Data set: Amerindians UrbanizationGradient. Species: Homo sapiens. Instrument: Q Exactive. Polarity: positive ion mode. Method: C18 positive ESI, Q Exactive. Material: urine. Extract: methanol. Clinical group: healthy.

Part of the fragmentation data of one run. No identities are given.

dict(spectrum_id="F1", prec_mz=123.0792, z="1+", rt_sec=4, data=[
    (82.0528, 100),
    (105.0336, 23),
    (79.0545, 20),
    (95.0492, 17),
    (106.0369, 4),
    (67.0547, 3),
    (83.0561, 3),
    (81.0701, 2),
    (123.0794, 2),
    (80.0579, 2)
])

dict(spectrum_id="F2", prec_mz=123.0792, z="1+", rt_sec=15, data=[
    (82.0528, 100),
    (95.0492, 16),
    (105.0336, 12),
    (79.0545, 12),
    (123.0796, 3),
    (83.0561, 3),
    (81.0701, 2),
    (67.0547, 2),
    (106.0368, 2)
])

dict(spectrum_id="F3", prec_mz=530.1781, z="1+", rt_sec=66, data=[
    (188.0709, 100),
    (205.0977, 28),
    (146.0603, 17),
    (189.0743, 5),
    (159.0921, 3),
    (144.0811, 3),
    (132.0447, 3)
])

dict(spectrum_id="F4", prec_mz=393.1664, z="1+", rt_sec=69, data=[
    (188.0709, 100),
    (205.0975, 30),
    (146.0603, 18),
    (189.0742, 5),
    (144.0810, 3),
    (159.0920, 3),
    (218.0813, 2),
    (149.0235, 2)
])

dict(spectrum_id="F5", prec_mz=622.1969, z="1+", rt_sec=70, data=[
    (188.0709, 100),
    (205.0976, 57),
    (146.0604, 11),
    (189.0743, 5),
    (206.1014, 3),
    (245.0340, 2),
    (159.0922, 2)
])

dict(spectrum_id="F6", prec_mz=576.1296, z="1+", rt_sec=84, data=[
    (254.0338, 100),
    (210.0441, 94),
    (397.0715, 82),
    (236.0234, 65),
    (192.0334, 31),
    (327.1018, 31),
    (415.0819, 27),
    (228.0547, 17),
    (188.0708, 11),
    (353.0816, 8)
])

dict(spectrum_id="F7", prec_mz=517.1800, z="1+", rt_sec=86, data=[
    (220.0974, 100),
    (174.0918, 23),
    (136.0621, 21),
    (188.0710, 14),
    (298.0966, 12),
    (250.0939, 8),
    (91.0543, 7),
    (221.1008, 5),
    (205.0974, 4),
    (146.0603, 4)
])

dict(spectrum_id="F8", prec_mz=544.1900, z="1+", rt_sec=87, data=[
    (188.0709, 100),
    (205.0976, 29),
    (146.0603, 19),
    (130.0501, 6),
    (189.0742, 4),
    (159.0919, 3),
    (144.0809, 2),
    (177.0548, 2)
])

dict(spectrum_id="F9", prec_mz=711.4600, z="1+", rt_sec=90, data=[
    (293.0581, 100),
    (307.0369, 99),
    (234.0215, 74),
    (275.0472, 52),
    (188.0710, 45),
    (130.0502, 31),
    (319.0379, 29),
    (232.0429, 27),
    (337.0486, 26),
    (205.0977, 23)
])

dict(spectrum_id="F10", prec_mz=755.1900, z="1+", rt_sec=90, data=[
    (259.0757, 100),
    (277.0862, 67),
    (567.1777, 20),
    (344.1293, 15),
    (321.0764, 11),
    (206.0495, 10),
    (491.0811, 7),
    (260.0590, 6),
    (160.0286, 6),
    (479.1976, 6)
])

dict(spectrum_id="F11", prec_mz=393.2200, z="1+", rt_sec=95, data=[
    (309.1806, 100),
    (72.0812, 38),
    (150.0916, 32),
    (357.2027, 31),
    (216.1233, 28),
    (339.1921, 27),
    (210.1127, 16),
    (231.1707, 16),
    (182.1179, 15),
    (375.2131, 15)
])

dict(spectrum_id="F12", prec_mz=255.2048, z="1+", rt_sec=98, data=[
    (169.1339, 100),
    (100.0758, 78),
    (110.0714, 19),
    (209.0965, 17),
    (156.0772, 15),
    (105.0337, 12),
    (255.2071, 11),
    (170.1374, 5),
    (111.0747, 3),
    (208.1450, 3)
])

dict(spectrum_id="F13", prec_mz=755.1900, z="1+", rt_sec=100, data=[
    (259.0755, 100),
    (277.0860, 67),
    (567.1772, 17),
    (344.1289, 14),
    (321.0759, 12),
    (206.0491, 10),
    (260.0588, 7),
    (491.0802, 7),
    (160.0285, 6),
    (192.0334, 5)
])

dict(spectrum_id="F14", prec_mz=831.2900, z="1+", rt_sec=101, data=[
    (259.0756, 100),
    (277.0860, 67),
    (567.1772, 27),
    (344.1288, 18),
    (160.0285, 7),
    (206.0492, 7),
    (479.1972, 7),
    (192.0334, 7),
    (523.1871, 5),
    (142.0178, 5)
])

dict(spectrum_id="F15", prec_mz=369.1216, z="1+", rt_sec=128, data=[
    (177.0548, 100),
    (176.0708, 88),
    (130.0653, 70),
    (145.0285, 27),
    (193.0498, 13),
    (170.0602, 6),
    (192.1019, 5),
    (178.0583, 5),
    (193.0842, 4),
    (85.0286, 4)
])

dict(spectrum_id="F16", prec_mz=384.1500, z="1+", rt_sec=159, data=[
    (263.1279, 100),
    (209.1151, 18),
    (245.1175, 14),
    (207.0658, 8),
    (217.1228, 7),
    (264.1312, 7),
    (209.0826, 5),
    (207.0999, 5),
    (95.0493, 4),
    (203.1068, 4)
])

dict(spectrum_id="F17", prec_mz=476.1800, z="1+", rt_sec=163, data=[
    (223.0969, 100),
    (283.1175, 73),
    (265.1071, 52),
    (165.0548, 40),
    (205.0861, 12),
    (224.1003, 6),
    (284.1208, 5),
    (423.1293, 4),
    (266.1106, 3),
    (180.1019, 3)
])

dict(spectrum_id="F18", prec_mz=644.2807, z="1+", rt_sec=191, data=[
    (176.0708, 100),
    (180.1020, 48),
    (293.1856, 14),
    (168.1021, 13),
    (352.1031, 12),
    (305.1854, 6),
    (177.0742, 3)
])

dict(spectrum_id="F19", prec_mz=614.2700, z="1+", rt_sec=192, data=[
    (146.0602, 100),
    (180.1021, 40),
    (293.1858, 33),
    (168.1022, 32),
    (322.0923, 27),
    (305.1858, 5),
    (147.0638, 4),
    (275.1756, 2),
    (108.0809, 2),
    (150.0916, 2)
])

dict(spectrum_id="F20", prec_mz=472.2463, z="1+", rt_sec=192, data=[
    (180.1021, 100),
    (303.1700, 29),
    (347.1608, 26),
    (261.1487, 8),
    (124.0758, 5),
    (168.0657, 5),
    (181.1055, 4),
    (472.2452, 4),
    (168.1021, 3),
    (348.1647, 3)
])

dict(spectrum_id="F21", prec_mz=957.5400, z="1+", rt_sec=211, data=[
    (363.1600, 100),
    (651.3441, 64),
    (381.1704, 36),
    (238.0754, 22),
    (345.1485, 11),
    (256.0858, 11),
    (652.3470, 9),
    (364.1630, 8),
    (386.1753, 3),
    (382.1736, 2)
])

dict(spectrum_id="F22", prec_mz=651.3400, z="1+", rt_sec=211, data=[
    (363.1599, 100),
    (345.1566, 48),
    (238.0755, 48),
    (381.1704, 37),
    (651.3445, 34),
    (256.0858, 19),
    (182.1179, 16),
    (364.1633, 9),
    (307.2010, 9),
    (202.0844, 6)
])

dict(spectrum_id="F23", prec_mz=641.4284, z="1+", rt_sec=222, data=[
    (196.1335, 100),
    (321.2176, 58),
    (261.1963, 18),
    (136.1123, 17),
    (178.1229, 8),
    (197.1369, 5),
    (322.2209, 5),
    (126.0916, 4),
    (303.2062, 4)
])

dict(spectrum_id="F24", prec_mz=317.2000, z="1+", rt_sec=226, data=[
    (77.0059, 100),
    (94.0323, 88),
    (85.0287, 23),
    (86.0320, 11),
    (87.0326, 6),
    (257.1648, 4),
    (137.1327, 3),
    (95.0857, 3),
    (81.0702, 3),
    (95.0360, 3)
])

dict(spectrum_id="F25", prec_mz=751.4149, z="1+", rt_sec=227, data=[
    (180.1022, 100),
    (168.1023, 14),
    (447.2357, 13),
    (293.1860, 8),
    (305.1856, 7),
    (181.0974, 4),
    (181.1068, 2),
    (126.0914, 2)
])

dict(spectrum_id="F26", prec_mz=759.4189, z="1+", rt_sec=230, data=[
    (180.1022, 100),
    (342.1555, 12),
    (305.1858, 11),
    (181.1057, 4),
    (293.1859, 3),
    (126.0915, 2),
    (168.1022, 2)
])

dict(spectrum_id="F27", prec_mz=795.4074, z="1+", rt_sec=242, data=[
    (309.1847, 100),
    (180.1022, 59),
    (503.2282, 25),
    (159.0808, 19),
    (670.3234, 11),
    (327.1956, 11),
    (628.3126, 10),
    (310.1879, 9),
    (145.0650, 8),
    (494.2905, 7)
])

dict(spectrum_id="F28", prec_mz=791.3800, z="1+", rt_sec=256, data=[
    (323.1645, 100),
    (180.1023, 45),
    (499.1971, 27),
    (490.2594, 21),
    (624.2836, 11),
    (159.0808, 11),
    (305.1534, 11),
    (666.2914, 9),
    (324.1671, 7),
    (448.2491, 7)
])

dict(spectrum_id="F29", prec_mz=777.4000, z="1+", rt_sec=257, data=[
    (291.1744, 100),
    (180.1023, 58),
    (309.1848, 27),
    (485.2179, 27),
    (652.3132, 18),
    (159.0808, 14),
    (282.1489, 11),
    (610.3019, 9),
    (292.1780, 9),
    (85.0287, 7)
])

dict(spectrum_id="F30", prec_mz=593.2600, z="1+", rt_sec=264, data=[
    (472.2741, 100),
    (180.1022, 65),
    (454.2630, 57),
    (552.2305, 51),
    (229.9649, 21),
    (570.2410, 16),
    (303.1705, 16),
    (473.2760, 12),
    (490.2828, 12),
    (428.2844, 10)
])

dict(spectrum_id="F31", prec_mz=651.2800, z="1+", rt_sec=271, data=[
    (365.1168, 100),
    (180.1025, 56),
    (651.2857, 24),
    (347.1051, 24),
    (359.1084, 21),
    (333.1266, 12),
    (472.1889, 10),
    (377.1165, 6),
    (329.0949, 5),
    (366.1213, 5)
])

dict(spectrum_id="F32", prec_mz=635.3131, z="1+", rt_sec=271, data=[
    (349.1443, 100),
    (367.1550, 38),
    (331.1407, 31),
    (510.2285, 24),
    (343.1420, 21),
    (635.3129, 19),
    (224.0598, 18),
    (180.1023, 13),
    (456.2166, 13),
    (385.1447, 9)
])

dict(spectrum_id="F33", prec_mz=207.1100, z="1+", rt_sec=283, data=[
    (84.9600, 100),
    (143.9971, 38),
    (207.1114, 30),
    (102.9705, 22),
    (131.0494, 16),
    (125.9865, 15),
    (120.9811, 9),
    (147.0807, 5),
    (161.0964, 5),
    (132.0528, 4)
])

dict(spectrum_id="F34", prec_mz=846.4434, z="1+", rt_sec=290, data=[
    (119.0857, 100),
    (135.0806, 29),
    (415.2122, 14),
    (281.1384, 5),
    (107.0857, 4),
    (69.0340, 4),
    (129.0548, 3),
    (120.0890, 3),
    (147.0655, 3)
])

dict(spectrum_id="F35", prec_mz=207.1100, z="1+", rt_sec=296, data=[
    (84.9600, 100),
    (207.1114, 44),
    (143.9971, 36),
    (131.0494, 25),
    (102.9705, 22),
    (125.9864, 15),
    (120.9810, 9),
    (147.0806, 8),
    (115.9643, 7),
    (91.0545, 7)
])

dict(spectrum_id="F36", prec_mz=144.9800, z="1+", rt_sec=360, data=[
    (121.9663, 100),
    (62.9296, 18),
    (103.9557, 11),
    (144.9823, 6)
])

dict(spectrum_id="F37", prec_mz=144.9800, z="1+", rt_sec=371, data=[
    (121.9663, 100),
    (62.9295, 17),
    (103.9557, 10),
    (144.9823, 6)
])

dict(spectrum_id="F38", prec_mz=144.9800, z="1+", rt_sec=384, data=[
    (121.9663, 100),
    (62.9295, 18),
    (103.9557, 11),
    (144.9823, 6)
])

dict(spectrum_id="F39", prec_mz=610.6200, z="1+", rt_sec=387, data=[
    (310.3099, 100),
    (282.2786, 99),
    (281.2955, 37),
    (309.3259, 31),
    (565.5703, 25),
    (299.3056, 19),
    (327.3361, 19),
    (592.6002, 11),
    (224.0300, 6),
    (311.3151, 5)
])

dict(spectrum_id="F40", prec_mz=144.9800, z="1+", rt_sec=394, data=[
    (121.9664, 100),
    (62.9296, 18),
    (103.9557, 11),
    (144.9824, 6)
])

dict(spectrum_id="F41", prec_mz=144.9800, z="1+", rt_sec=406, data=[
    (121.9664, 100),
    (62.9296, 18),
    (103.9557, 12),
    (144.9824, 6)
])

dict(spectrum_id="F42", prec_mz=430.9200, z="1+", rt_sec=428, data=[
    (90.9769, 100),
    (158.9645, 59),
    (226.9520, 55)
])

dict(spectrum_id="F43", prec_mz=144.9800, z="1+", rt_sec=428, data=[
    (121.9664, 100),
    (62.9296, 18),
    (103.9557, 12),
    (144.9824, 6)
])

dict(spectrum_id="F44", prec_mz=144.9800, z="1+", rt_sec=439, data=[
    (121.9663, 100),
    (62.9296, 18),
    (103.9557, 11),
    (144.9823, 6)
])

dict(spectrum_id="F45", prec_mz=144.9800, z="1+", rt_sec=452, data=[
    (121.9663, 100),
    (62.9295, 18),
    (103.9557, 11),
    (144.9823, 5)
])

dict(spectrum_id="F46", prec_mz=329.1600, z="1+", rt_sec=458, data=[
    (329.1568, 100),
    (90.9768, 20),
    (283.1509, 10),
    (287.0996, 6),
    (265.8875, 2),
    (310.3062, 2),
    (99.0438, 2),
    (289.0916, 2),
    (107.9669, 2),
    (264.8918, 2)
])

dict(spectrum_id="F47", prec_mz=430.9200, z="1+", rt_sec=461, data=[
    (90.9768, 100),
    (158.9644, 62),
    (226.9519, 54)
])

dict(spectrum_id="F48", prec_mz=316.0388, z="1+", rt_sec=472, data=[
    (231.0218, 100),
    (208.0058, 77),
    (105.0336, 68),
    (209.9850, 38),
    (221.9853, 22),
    (227.9958, 18),
    (101.9637, 10),
    (150.9845, 9),
    (134.0597, 9),
    (84.9600, 8)
])

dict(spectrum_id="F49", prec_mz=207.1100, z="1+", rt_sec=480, data=[
    (84.9600, 100),
    (143.9970, 36),
    (207.1119, 27),
    (131.0494, 22),
    (102.9704, 22),
    (122.9690, 13),
    (125.9864, 13),
    (131.9745, 12),
    (115.9642, 11),
    (120.9811, 10)
])

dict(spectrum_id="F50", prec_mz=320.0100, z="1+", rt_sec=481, data=[
    (105.0337, 100),
    (251.9952, 37),
    (233.9850, 28),
    (272.8538, 23),
    (234.9929, 19),
    (274.8525, 18),
    (206.9972, 18),
    (279.9901, 16),
    (208.0055, 15),
    (256.8422, 11)
])

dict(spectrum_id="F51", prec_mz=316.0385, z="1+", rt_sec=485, data=[
    (231.0218, 100),
    (208.0058, 78),
    (105.0337, 73),
    (209.9851, 42),
    (227.9965, 27),
    (221.9854, 23),
    (101.9639, 9),
    (150.9843, 9),
    (232.0238, 7),
    (238.9878, 7)
])

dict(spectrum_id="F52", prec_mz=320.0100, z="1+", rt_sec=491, data=[
    (105.0337, 100),
    (251.9952, 28),
    (233.9848, 26),
    (234.9931, 19),
    (274.8524, 11),
    (279.9888, 11),
    (84.9599, 7),
    (208.0064, 6),
    (206.9989, 5),
    (189.9953, 5)
])

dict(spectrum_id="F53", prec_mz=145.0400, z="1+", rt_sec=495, data=[
    (84.9599, 100),
    (122.0194, 79),
    (121.9663, 65),
    (102.9704, 27),
    (120.9810, 12),
    (62.9295, 11),
    (103.9558, 8),
    (100.1122, 6),
    (97.0078, 6),
    (126.9721, 5)
])

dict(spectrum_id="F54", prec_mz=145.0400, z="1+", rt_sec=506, data=[
    (84.9599, 100),
    (122.0193, 48),
    (102.9704, 27),
    (121.9663, 19),
    (120.9809, 13),
    (55.0548, 5),
    (56.9653, 5),
    (100.1122, 4),
    (118.0653, 4),
    (97.0077, 4)
])
